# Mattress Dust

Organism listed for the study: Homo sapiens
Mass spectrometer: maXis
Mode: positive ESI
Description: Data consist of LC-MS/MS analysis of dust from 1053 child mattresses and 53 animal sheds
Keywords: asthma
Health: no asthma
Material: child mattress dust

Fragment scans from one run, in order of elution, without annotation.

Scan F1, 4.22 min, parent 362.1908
+++ > 30 %: 227.061

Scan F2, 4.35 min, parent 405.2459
+++ > 30 %: 405.246
+ ≤ 10 %: 245.068 403.214

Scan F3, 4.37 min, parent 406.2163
+++ > 30 %: 245.068

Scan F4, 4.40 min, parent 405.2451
+++ > 30 %: 405.244
+ ≤ 10 %: 245.070 403.229

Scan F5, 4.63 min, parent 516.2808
+++ > 30 %: 516.280
++ 10–30 %: 513.780
+ ≤ 10 %: 133.083 144.079 177.108

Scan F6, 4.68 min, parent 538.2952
+++ > 30 %: 538.295
+ ≤ 10 %: 133.084 177.114 535.287 535.788 536.297

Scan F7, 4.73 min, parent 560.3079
+++ > 30 %: 560.307
+ ≤ 10 %: 144.075 177.108

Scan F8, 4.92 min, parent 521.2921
+++ > 30 %: 521.292
+ ≤ 10 %: 155.064 481.267

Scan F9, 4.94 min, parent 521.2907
+++ > 30 %: 521.293
+ ≤ 10 %: 463.246

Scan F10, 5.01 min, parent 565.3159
+++ > 30 %: 565.319
+ ≤ 10 %: 199.094

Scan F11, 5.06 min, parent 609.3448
+++ > 30 %: 609.345
+ ≤ 10 %: 551.328

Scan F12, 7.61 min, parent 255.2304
+++ > 30 %: 255.231

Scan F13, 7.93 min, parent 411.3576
+++ > 30 %: 152.070 153.055 170.081
++ 10–30 %: 124.075 125.059 154.058 282.206
+ ≤ 10 %: 110.060 142.085 169.096 171.083 187.106 281.222 299.234 300.238 371.160 372.163

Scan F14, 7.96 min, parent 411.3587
+++ > 30 %: 152.071 153.055 170.081
++ 10–30 %: 124.075 125.060 154.058
+ ≤ 10 %: 126.064 169.098 171.084 187.107 282.207 299.231

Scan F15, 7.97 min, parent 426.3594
+++ > 30 %: 322.311 323.314
++ 10–30 %: 307.262
+ ≤ 10 %: 308.265 324.318 426.357

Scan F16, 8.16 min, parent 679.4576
+++ > 30 %: 679.458
+ ≤ 10 %: 177.106

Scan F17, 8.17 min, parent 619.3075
+++ > 30 %: 619.307
+ ≤ 10 %: 133.085 499.361

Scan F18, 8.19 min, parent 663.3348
+++ > 30 %: 663.336
+ ≤ 10 %: 309.284 543.383 563.402

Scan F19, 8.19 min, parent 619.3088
+++ > 30 %: 619.309
++ 10–30 %: 499.362
+ ≤ 10 %: 500.361 617.371

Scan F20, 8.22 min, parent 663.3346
+++ > 30 %: 663.336
+ ≤ 10 %: 309.276 543.378

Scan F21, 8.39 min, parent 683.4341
+++ > 30 %: 683.433
+ ≤ 10 %: 597.335

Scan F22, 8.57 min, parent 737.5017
+++ > 30 %: 737.501

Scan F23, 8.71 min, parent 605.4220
+++ > 30 %: 605.422
+ ≤ 10 %: 133.086

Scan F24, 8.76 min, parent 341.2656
+++ > 30 %: 341.265
++ 10–30 %: 283.265
+ ≤ 10 %: 326.306

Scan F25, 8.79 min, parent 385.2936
+++ > 30 %: 385.293
++ 10–30 %: 297.279
+ ≤ 10 %: 283.260 298.280 299.285

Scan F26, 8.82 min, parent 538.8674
+++ > 30 %: 133.085 166.088 177.113 215.127 283.261 340.319 341.324

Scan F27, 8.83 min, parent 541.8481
+++ > 30 %: 215.127 283.262 541.846
++ 10–30 %: 284.268 340.320
+ ≤ 10 %: 177.112 538.837 540.335

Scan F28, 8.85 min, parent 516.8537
+++ > 30 %: 124.085 133.083 144.074 166.087 177.110 187.131 283.262 289.159 311.295 333.187 377.211

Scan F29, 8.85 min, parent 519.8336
+++ > 30 %: 517.372 519.834
++ 10–30 %: 177.112 377.211 451.159 516.825
+ ≤ 10 %: 133.089 162.992 333.186

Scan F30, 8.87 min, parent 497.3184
+++ > 30 %: 497.318
+ ≤ 10 %: 133.083 144.076 166.088 177.111 333.191 334.190 377.212 378.217 421.242 427.206 481.269 494.814

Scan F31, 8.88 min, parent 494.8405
+++ > 30 %: 133.086 166.089 177.112 221.136 289.162 333.182 375.202 377.212 427.204

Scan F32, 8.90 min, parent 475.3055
+++ > 30 %: 473.345 475.304
++ 10–30 %: 133.084 177.113
+ ≤ 10 %: 144.077 166.087 282.278 289.163 333.183 375.211 377.219 472.291 472.795

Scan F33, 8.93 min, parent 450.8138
+++ > 30 %: 144.075 177.112 333.184

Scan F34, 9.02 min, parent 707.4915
+++ > 30 %: 707.491
+ ≤ 10 %: 133.083

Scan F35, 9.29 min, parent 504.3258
+++ > 30 %: 504.326
+ ≤ 10 %: 144.076 177.112 289.159 333.186 377.211 481.248

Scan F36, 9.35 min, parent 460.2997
+++ > 30 %: 460.298
++ 10–30 %: 133.087 333.188 377.216

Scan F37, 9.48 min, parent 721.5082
+++ > 30 %: 721.508
+ ≤ 10 %: 283.263

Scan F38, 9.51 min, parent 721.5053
+++ > 30 %: 721.505

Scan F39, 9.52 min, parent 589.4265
+++ > 30 %: 589.427

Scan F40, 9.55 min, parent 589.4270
+++ > 30 %: 589.427
+ ≤ 10 %: 589.261

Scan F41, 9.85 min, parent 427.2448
+++ > 30 %: 339.325
++ 10–30 %: 340.329 427.246
+ ≤ 10 %: 207.017 311.293 315.118

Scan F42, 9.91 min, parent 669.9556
+++ > 30 %: 133.087 144.076 166.091 177.111 210.113 254.137 377.214 421.245

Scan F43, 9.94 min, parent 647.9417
+++ > 30 %: 133.086 144.077 166.088 177.110 178.113 188.101 333.185 377.212 421.238
++ 10–30 %: 221.136 443.310 457.302

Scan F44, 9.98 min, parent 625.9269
+++ > 30 %: 133.086 144.076 166.088 177.110 283.257 333.188 377.212 421.240
++ 10–30 %: 117.091 169.197 188.100 221.138 265.164 303.135 311.293 419.224

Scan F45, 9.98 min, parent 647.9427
+++ > 30 %: 133.084 144.069 166.091 177.112 221.139

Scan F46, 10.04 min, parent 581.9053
+++ > 30 %: 133.086 144.078 177.112 221.136 283.262 377.220
++ 10–30 %: 166.087 178.116 222.140 284.265 289.160 311.290 333.189 421.240 457.309

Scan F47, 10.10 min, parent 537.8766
+++ > 30 %: 133.086 144.077 177.112 283.260 377.213
++ 10–30 %: 166.089 221.139 525.278

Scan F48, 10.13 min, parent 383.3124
+++ > 30 %: 383.313
+ ≤ 10 %: 214.249 338.380 350.379 368.390

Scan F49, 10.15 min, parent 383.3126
+++ > 30 %: 383.312
+ ≤ 10 %: 212.230 214.251 338.376 368.388

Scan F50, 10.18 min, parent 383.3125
+++ > 30 %: 383.311
+ ≤ 10 %: 214.254 368.388

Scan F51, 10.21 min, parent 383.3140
+++ > 30 %: 383.313
+ ≤ 10 %: 214.253
